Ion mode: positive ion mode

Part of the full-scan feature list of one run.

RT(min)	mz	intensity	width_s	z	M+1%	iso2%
17.36	341.260	2.6e1	6	-	-	-
17.36	408.372	1.7e1	4	-	-	-
17.37	182.187	5.0e1	3	1	20	-
17.37	549.509	4.8e1	13	-	-	-
17.37	647.623	3.4e1	6	-	-	-
17.37	698.662	2.8e1	5	-	-	-
17.37	226.956	1.9e1	4	-	-	-
17.37	478.434	1.8e1	3	-	-	-
17.37	124.087	1.6e1	8	-	-	-
17.37	701.548	1.3e1	4	-	-	-
17.37	498.400	1.1e1	4	-	-	-
17.38	586.522	4.5e1	7	-	-	-
17.38	546.492	4.4e1	13	-	-	-
17.38	518.471	3.0e1	8	-	-	-
17.38	682.622	2.5e1	5	-	-	-
17.38	498.490	2.5e1	5	-	-	-
17.39	633.602	4.2e1	3	-	-	-
17.39	665.675	3.8e1	6	-	-	-
17.39	619.587	3.8e1	4	-	-	-
17.39	584.505	3.1e1	6	-	-	-
17.39	480.453	2.3e1	7	-	-	-
17.39	664.457	2.0e1	4	-	-	-
17.39	672.638	4.5e1	5	-	-	-
17.39	765.549	3.2e1	3	-	-	-
17.39	584.609	3.0e1	4	-	-	-
17.39	691.514	2.9e1	3	-	-	-
17.39	393.303	1.6e1	10	-	-	-
17.40	680.676	4.9e1	5	-	-	-
17.40	615.556	4.3e1	4	-	-	-
17.40	401.286	4.2e1	4	-	-	-
17.40	696.641	3.3e1	5	-	-	-
17.40	111.020	1.5e1	4	-	-	-
17.41	623.631	4.3e1	5	-	-	-
17.41	764.517	4.2e1	6	-	-	-
17.41	656.615	3.3e1	5	-	-	-
17.41	103.960	2.5e1	10	-	-	-
17.41	703.701	2.5e1	6	-	-	-
17.41	569.462	1.7e1	6	-	-	-
17.41	479.443	1.6e1	3	-	-	-
17.41	454.433	1.4e1	3	-	-	-
17.42	563.528	5.5e1	12	-	-	-
17.42	574.530	4.8e1	14	-	-	-
17.42	520.485	3.3e1	8	-	-	-
17.42	217.107	3.3e1	12	-	-	-
17.42	136.018	2.0e1	7	-	-	-
17.42	748.762	1.7e1	7	-	-	-
17.42	440.359	1.5e1	4	-	-	-
17.42	493.448	1.4e1	5	-	-	-
17.43	649.637	5.1e1	9	-	-	-
17.43	526.525	4.5e1	10	-	-	-
17.43	313.237	4.1e1	20	-	-	-
17.43	508.487	4.1e1	9	-	-	-
17.43	445.318	4.1e1	11	-	-	-
17.43	712.682	2.4e1	4	-	-	-
17.44	678.679	4.8e1	3	-	-	-
17.44	512.516	3.3e1	12	-	-	-
17.44	643.593	2.8e1	2	-	-	-
17.45	642.595	4.1e1	20	-	-	-
17.45	633.599	4.1e1	4	-	-	-
17.45	551.525	3.8e1	3	-	-	-
17.45	487.357	3.5e1	11	-	-	-
17.45	570.475	2.6e1	4	-	-	-
17.45	479.425	2.1e1	11	-	-	-
17.45	664.453	2.0e1	4	-	-	-
17.45	543.448	2.0e1	5	-	-	-
17.45	744.734	1.8e1	4	-	-	-
17.45	503.427	1.7e1	4	-	-	-
17.45	408.354	1.6e1	5	-	-	-
17.45	499.503	1.2e1	6	-	-	-
17.45	495.482	1.2e1	4	-	-	-
17.45	476.423	9.1e0	4	-	-	-
17.45	357.266	5.4e1	9	-	-	-
17.45	591.563	5.2e1	5	-	-	-
17.45	690.690	5.0e1	5	-	-	-
17.45	617.588	4.1e1	6	-	-	-
17.45	615.548	3.6e1	6	-	-	-
17.45	532.472	3.3e1	6	-	-	-
17.45	341.270	2.7e1	5	-	-	-
17.45	705.708	2.1e1	3	-	-	-
17.45	480.444	1.9e1	4	-	-	-
17.46	630.590	5.4e1	7	-	-	-
17.46	609.608	5.1e1	13	-	-	-
17.46	672.630	4.9e1	7	-	-	-
17.46	611.633	3.6e1	12	-	-	-
17.46	586.541	3.3e1	4	-	-	-
17.46	708.715	2.8e1	5	-	-	-
17.46	583.487	2.5e1	4	-	-	-
17.46	705.512	1.6e1	3	-	-	-
17.47	581.570	5.1e1	9	-	-	-
17.47	623.620	4.8e1	9	-	-	-
17.47	670.622	4.1e1	7	1	47	-
17.47	721.587	2.4e1	5	-	-	-
17.47	733.558	2.0e1	3	-	-	-
17.47	746.568	1.2e1	5	-	-	-
17.48	595.597	5.2e1	3	-	-	-
17.48	619.601	3.9e1	10	-	-	-
17.48	217.102	3.9e1	9	-	-	-
17.48	719.546	2.8e1	4	-	-	-
17.48	527.531	2.5e1	8	-	-	-
17.48	526.425	1.8e1	4	-	-	-
